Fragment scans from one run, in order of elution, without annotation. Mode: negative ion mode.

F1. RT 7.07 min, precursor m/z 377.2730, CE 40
strong (>30%): 301.7813
medium (5-30%): 68.9448 81.0301 111.0171 192.0519 222.7564 353.1034

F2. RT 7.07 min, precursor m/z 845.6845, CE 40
strong (>30%): 78.9578 771.6412
medium (5-30%): 168.0424 301.7975 335.2962 336.2990 785.6258
weak (<5%): 59.0126 307.2654 370.4156 549.9254 755.9556 771.7970

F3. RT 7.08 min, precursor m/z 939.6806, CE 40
strong (>30%): 127.0001
medium (5-30%): 78.9581 138.9210 181.0898 216.2343 301.7755 656.0173 797.6595

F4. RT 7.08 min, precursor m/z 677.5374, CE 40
strong (>30%): 59.0125
medium (5-30%): 112.9841 209.1345 301.7661 301.8091 354.8320

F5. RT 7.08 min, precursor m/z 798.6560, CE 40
strong (>30%): 78.9578 798.6621
medium (5-30%): 168.0419
weak (<5%): 283.2641 284.2675 301.7833 333.2789 334.2845 335.2867

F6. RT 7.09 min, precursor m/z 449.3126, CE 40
strong (>30%): 138.0173 301.7787 443.5429

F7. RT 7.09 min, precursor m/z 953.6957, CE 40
strong (>30%): 78.9580 141.0158
medium (5-30%): 72.0553 230.0226 301.8009 311.1998 384.2571 630.1500 797.6607

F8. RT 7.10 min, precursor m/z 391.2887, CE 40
strong (>30%): 59.0125
weak (<5%): 301.8035

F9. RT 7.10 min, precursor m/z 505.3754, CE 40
strong (>30%): 59.0125
medium (5-30%): 445.3548
weak (<5%): 301.8012 403.8573

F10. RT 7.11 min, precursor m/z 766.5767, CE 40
strong (>30%): 305.2486 319.2642 333.2795 766.5702
medium (5-30%): 72.9765 78.9576 249.8029 255.8867 301.7916 720.9033

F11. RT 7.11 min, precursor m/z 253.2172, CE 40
strong (>30%): 253.2171
weak (<5%): 172.0029

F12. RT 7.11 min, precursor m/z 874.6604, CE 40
strong (>30%): 61.9871 78.9578 800.6588
medium (5-30%): 80.9623 168.0420 255.2326 301.8036 309.2804 337.3119
weak (<5%): 227.2002 283.2659 797.6513 799.6559

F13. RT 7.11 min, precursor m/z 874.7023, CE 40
strong (>30%): 61.9870 78.9578 800.6588
medium (5-30%): 80.9622 168.0426 255.2328 301.7888 309.2808 337.3113 799.6605
weak (<5%): 169.0456 264.8839 797.6584 798.6589

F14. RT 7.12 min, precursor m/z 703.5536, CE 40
strong (>30%): 59.0126
medium (5-30%): 105.9957 301.7777 396.3913
weak (<5%): 92.0015 228.8749

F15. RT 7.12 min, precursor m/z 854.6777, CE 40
strong (>30%): 78.9578 797.6564
medium (5-30%): 168.0424 301.7932
weak (<5%): 193.8442 478.2905

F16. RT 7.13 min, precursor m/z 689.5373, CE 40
strong (>30%): 78.6357 128.4743 128.5629 301.7849

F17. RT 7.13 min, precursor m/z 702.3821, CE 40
strong (>30%): 395.3896
medium (5-30%): 59.0129 63.9614 82.9726 105.9957 199.0839 301.7852 315.1026 702.3925

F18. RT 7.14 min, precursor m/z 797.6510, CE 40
strong (>30%): 78.9579 797.6553
medium (5-30%): 168.0423 301.7912

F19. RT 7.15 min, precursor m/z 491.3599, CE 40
strong (>30%): 50.9469 301.7809 307.2294 322.7374 347.2573

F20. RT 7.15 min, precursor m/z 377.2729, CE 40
strong (>30%): 301.7902
medium (5-30%): 54.0415 86.0199 357.7636

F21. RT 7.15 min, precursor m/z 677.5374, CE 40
strong (>30%): 59.0125
medium (5-30%): 68.9948 216.1547 274.9427 294.9959 301.8002 517.9796

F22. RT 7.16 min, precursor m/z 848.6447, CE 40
strong (>30%): 61.9871 78.9580 255.2334 283.2662 774.6141
medium (5-30%): 59.0126 85.9104 168.0428 211.9534 281.2500 311.2937 589.7629 798.6609 804.4442

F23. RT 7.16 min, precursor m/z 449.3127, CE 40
strong (>30%): 70.0711 177.9678 219.2002 301.7864

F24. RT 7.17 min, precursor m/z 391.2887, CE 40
strong (>30%): 59.0126
medium (5-30%): 301.8002
weak (<5%): 331.2676

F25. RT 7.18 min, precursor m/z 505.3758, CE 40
strong (>30%): 59.0126
medium (5-30%): 445.3565
weak (<5%): 59.9330 97.8847 301.7703 301.8040 444.2424

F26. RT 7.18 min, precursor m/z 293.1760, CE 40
strong (>30%): 193.1592 220.1462 221.1541 236.1051 293.1765
medium (5-30%): 71.0126 96.9590 136.0883 177.0912 192.1150 249.1864
weak (<5%): 205.1229 221.1289 236.0778

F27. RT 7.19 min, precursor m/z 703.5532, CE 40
strong (>30%): 59.0126
medium (5-30%): 61.9873 301.7746 301.8146
weak (<5%): 58.0636

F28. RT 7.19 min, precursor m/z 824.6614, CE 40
strong (>30%): 59.0125 71.0126 89.0234 301.8040 644.5995 824.6677
medium (5-30%): 61.9872 78.9580 85.0284 101.0233 113.0237 119.0343 335.3348 662.6096

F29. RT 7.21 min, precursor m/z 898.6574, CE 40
strong (>30%): 78.9578 824.6727
medium (5-30%): 152.9949 168.0421 281.2490 301.7939 393.3726 529.3678 811.6134
weak (<5%): 63.0032 72.9919 114.0670 246.7227 374.4564

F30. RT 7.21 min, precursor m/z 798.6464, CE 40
strong (>30%): 59.0125 71.0125 78.9579 89.0232 101.0232 618.5842 798.6501
medium (5-30%): 85.0282 113.0232 119.0338 179.0550 301.7785 309.3160 636.5919

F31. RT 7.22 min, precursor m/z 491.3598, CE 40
strong (>30%): 117.0859 301.7676 301.8031 346.2215 374.8702 376.0847

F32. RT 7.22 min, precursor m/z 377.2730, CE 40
strong (>30%): 77.6307 85.7436 301.7834
medium (5-30%): 56.3563 73.8503 91.9336 107.3919 107.5165 168.6542

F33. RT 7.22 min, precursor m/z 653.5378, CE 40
strong (>30%): 59.0125
medium (5-30%): 84.0859 184.8636 206.0410 301.7805 420.7607 505.5908 529.6115 615.2760

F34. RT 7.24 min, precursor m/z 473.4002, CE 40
strong (>30%): 473.3997
medium (5-30%): 81.1102 149.0386 221.7589 301.7819

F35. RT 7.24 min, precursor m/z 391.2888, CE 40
strong (>30%): 59.0125
medium (5-30%): 301.7807
weak (<5%): 301.8160 331.2683

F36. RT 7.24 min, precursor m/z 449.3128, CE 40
strong (>30%): 53.2195 205.5156 301.8031
medium (5-30%): 56.1855 65.7753 71.4423 92.2189 95.8426 99.4497 111.2528 122.8142 288.4157

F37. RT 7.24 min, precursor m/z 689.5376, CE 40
strong (>30%): 80.7241 82.3455 121.3039 164.4834 301.7940 555.9553

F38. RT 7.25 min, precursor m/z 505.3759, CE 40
strong (>30%): 59.0125
medium (5-30%): 301.8087 445.3549
weak (<5%): 80.9375 301.7677

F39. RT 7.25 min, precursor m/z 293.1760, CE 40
strong (>30%): 193.1590 220.1465 221.1540 236.1049 293.1766
medium (5-30%): 71.0129 96.9589 136.0882 177.0915 192.1152 205.1224 249.1861
weak (<5%): 79.9566 236.0781

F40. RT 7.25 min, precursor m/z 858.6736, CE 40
strong (>30%): 78.9579 798.6552
medium (5-30%): 71.0127 89.0234 101.0234 168.0423 301.7759 618.5839
weak (<5%): 61.9874 113.0235 119.0340 179.0556 301.8174 784.6263

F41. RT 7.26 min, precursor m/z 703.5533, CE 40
strong (>30%): 59.0125
medium (5-30%): 301.7895

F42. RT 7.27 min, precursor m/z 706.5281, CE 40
strong (>30%): 61.9870
medium (5-30%): 59.0126 241.9913 301.7792 313.1855 362.8861 491.5870 561.3443 660.5928
weak (<5%): 202.9229

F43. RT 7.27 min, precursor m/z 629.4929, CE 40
strong (>30%): 64.9226 77.6322 80.6558 109.2984 140.7889 301.7803 563.6672

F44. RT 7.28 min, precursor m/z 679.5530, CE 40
strong (>30%): 59.0125
medium (5-30%): 301.8059
weak (<5%): 184.0253 301.7735 359.8997 475.4982 499.9961

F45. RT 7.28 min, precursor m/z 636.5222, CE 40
strong (>30%): 301.7815
medium (5-30%): 53.8489 161.0256 365.6401 378.3896

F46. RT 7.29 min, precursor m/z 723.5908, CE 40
strong (>30%): 61.9871
medium (5-30%): 301.7974
weak (<5%): 59.0128

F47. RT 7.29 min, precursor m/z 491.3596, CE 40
strong (>30%): 75.0128 242.8647 301.7778 301.8112

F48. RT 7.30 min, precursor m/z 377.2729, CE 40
strong (>30%): 301.7742
medium (5-30%): 72.1599 72.2857 92.3756 112.3721 161.9405 178.9736 213.6191

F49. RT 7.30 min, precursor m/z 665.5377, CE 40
strong (>30%): 127.0130 197.1874 246.9306 468.8251 487.5311 648.5466

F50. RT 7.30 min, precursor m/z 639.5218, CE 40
strong (>30%): 301.7906
medium (5-30%): 97.9626 186.0204 428.9764 484.7668 486.7797

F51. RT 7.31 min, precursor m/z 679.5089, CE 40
strong (>30%): 59.0125
medium (5-30%): 301.7820

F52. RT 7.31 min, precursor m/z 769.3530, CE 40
strong (>30%): 61.9871
medium (5-30%): 78.9577
weak (<5%): 301.7971 365.2512 371.9344 472.7796

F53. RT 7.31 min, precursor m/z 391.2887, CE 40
strong (>30%): 59.0125
weak (<5%): 301.7836

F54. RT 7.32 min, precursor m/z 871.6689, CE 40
strong (>30%): 61.9871
medium (5-30%): 78.9579 168.0420 797.6553
weak (<5%): 301.8045 811.6591 825.6722

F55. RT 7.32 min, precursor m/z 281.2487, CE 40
strong (>30%): 281.2485
weak (<5%): 117.0725

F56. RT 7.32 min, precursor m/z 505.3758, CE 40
strong (>30%): 59.0126
medium (5-30%): 301.8121 445.3538
weak (<5%): 73.8888 75.0446 221.9629 262.2060 295.2461 301.7711 360.1830

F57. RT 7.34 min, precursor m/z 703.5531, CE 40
strong (>30%): 59.0125
medium (5-30%): 301.7707
weak (<5%): 83.0239 301.8134

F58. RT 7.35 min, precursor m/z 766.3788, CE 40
strong (>30%): 59.0125
medium (5-30%): 301.8004
weak (<5%): 68.0190

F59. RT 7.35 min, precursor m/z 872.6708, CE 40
strong (>30%): 61.9870 78.9578
medium (5-30%): 152.9948 367.3585 798.6586
weak (<5%): 168.0426 281.2485 301.7925 503.3483 785.6074

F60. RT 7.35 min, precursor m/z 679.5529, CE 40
strong (>30%): 59.0125
weak (<5%): 301.7701 619.5856

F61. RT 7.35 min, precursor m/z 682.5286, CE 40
strong (>30%): 61.9871
medium (5-30%): 59.0128 301.7962

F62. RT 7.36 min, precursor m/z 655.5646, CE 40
strong (>30%): 61.9871
medium (5-30%): 301.7894
weak (<5%): 59.0125

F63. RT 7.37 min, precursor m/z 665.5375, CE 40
strong (>30%): 210.8718 301.7788 301.8133 619.5858
medium (5-30%): 72.0930 475.8857

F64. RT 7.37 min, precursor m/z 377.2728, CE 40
strong (>30%): 73.3543 85.7680 140.6236 159.5051 198.7891 258.1571 267.6964 301.7758
medium (5-30%): 66.7873 70.3801

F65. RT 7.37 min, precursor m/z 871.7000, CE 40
strong (>30%): 61.9870 78.9578
medium (5-30%): 168.0422 797.6550

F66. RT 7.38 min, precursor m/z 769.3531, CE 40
strong (>30%): 61.9870
weak (<5%): 301.7966

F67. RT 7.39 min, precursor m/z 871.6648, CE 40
strong (>30%): 61.9870 78.9578
medium (5-30%): 168.0424 797.6553
weak (<5%): 811.6713

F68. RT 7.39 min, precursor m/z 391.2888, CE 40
strong (>30%): 59.0125
weak (<5%): 301.7846

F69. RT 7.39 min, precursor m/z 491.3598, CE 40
strong (>30%): 50.9655 52.9046 78.9994 83.9612 165.8766 282.7892 331.8229 404.8928

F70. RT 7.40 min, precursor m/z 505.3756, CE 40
strong (>30%): 59.0125
medium (5-30%): 301.7993
weak (<5%): 60.0407 81.9889 116.8629 321.7798 445.3527

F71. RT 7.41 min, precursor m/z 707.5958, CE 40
strong (>30%): 61.9870
weak (<5%): 301.8056

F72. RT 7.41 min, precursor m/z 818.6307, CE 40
strong (>30%): 301.8088 336.3960 377.6964 609.0672

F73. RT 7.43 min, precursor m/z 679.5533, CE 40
strong (>30%): 59.0125
medium (5-30%): 51.9259 73.9887 260.7224 301.7675 301.8074 454.7239 619.5871
weak (<5%): 315.0422

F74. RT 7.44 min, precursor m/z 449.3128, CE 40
strong (>30%): 60.7057 156.0534 199.2408 301.7924

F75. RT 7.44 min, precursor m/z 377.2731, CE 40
strong (>30%): 301.7976
medium (5-30%): 51.1971 51.5021 52.0497 178.3867

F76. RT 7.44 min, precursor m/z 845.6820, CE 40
strong (>30%): 61.9870 78.9578 785.6545
medium (5-30%): 168.0423
weak (<5%): 301.7917

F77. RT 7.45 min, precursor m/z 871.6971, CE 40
strong (>30%): 61.9870 78.9578
medium (5-30%): 168.0423 301.8002 797.6520 811.6687

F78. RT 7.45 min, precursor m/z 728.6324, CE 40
strong (>30%): 83.0239
weak (<5%): 111.8498 126.9349 213.9893 301.7773

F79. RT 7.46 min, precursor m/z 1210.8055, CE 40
strong (>30%): 1150.7853
medium (5-30%): 101.0237 161.0450 301.7792 346.2537 816.3531 826.6751 830.8799 940.8286

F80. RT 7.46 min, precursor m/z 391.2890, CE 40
strong (>30%): 59.0126
weak (<5%): 301.7729 301.8126 331.2684

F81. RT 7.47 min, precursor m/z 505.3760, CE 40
strong (>30%): 59.0125
medium (5-30%): 445.3539
weak (<5%): 158.8954 301.7948 331.2673 338.7497 457.7768

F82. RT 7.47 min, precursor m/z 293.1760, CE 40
strong (>30%): 193.1593 220.1465 221.1544 236.1052 293.1764
medium (5-30%): 71.0127 96.9591 136.0882 192.1144 205.1232 249.1855
weak (<5%): 177.0915 235.9483 236.0776

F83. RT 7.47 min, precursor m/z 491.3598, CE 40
strong (>30%): 107.1419 134.1052 149.8405 178.1507 193.8318 301.8109 394.4800 422.3787

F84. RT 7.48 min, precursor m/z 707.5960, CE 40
strong (>30%): 61.9871

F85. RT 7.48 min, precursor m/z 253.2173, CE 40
strong (>30%): 253.2171
weak (<5%): 131.1521

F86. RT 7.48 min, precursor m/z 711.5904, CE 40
strong (>30%): 61.9871
weak (<5%): 301.8068 482.1672 541.7305

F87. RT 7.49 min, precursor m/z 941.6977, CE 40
strong (>30%): 141.0157 301.7887
medium (5-30%): 78.9579 154.8075 472.7631

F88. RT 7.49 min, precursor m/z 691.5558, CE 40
strong (>30%): 59.0126 301.7872 645.6063
medium (5-30%): 117.8900 235.2062 655.7148

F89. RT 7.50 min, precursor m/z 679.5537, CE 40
strong (>30%): 59.0125
medium (5-30%): 262.8846 301.8007 619.5853 640.5786

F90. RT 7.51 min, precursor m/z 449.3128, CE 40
strong (>30%): 301.7897
medium (5-30%): 57.7574 159.8387

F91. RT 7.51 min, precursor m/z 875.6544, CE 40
strong (>30%): 61.9871
medium (5-30%): 78.9579 168.0422 301.7812 815.6636
weak (<5%): 467.2482

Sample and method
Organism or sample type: Homo sapiens; Rickettsia parkeri
Instrument: Thermo Q Exactive HF hybrid Orbitrap
Study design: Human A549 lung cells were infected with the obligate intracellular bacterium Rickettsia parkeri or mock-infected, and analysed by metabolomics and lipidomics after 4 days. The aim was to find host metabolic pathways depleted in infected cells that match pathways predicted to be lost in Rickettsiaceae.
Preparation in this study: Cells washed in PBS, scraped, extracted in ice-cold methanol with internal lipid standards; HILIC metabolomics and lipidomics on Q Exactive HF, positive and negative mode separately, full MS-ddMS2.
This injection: treatment: Rickettsia parkeri infection; time: 4 days; strain: A549; material: A549 cells
Dataset: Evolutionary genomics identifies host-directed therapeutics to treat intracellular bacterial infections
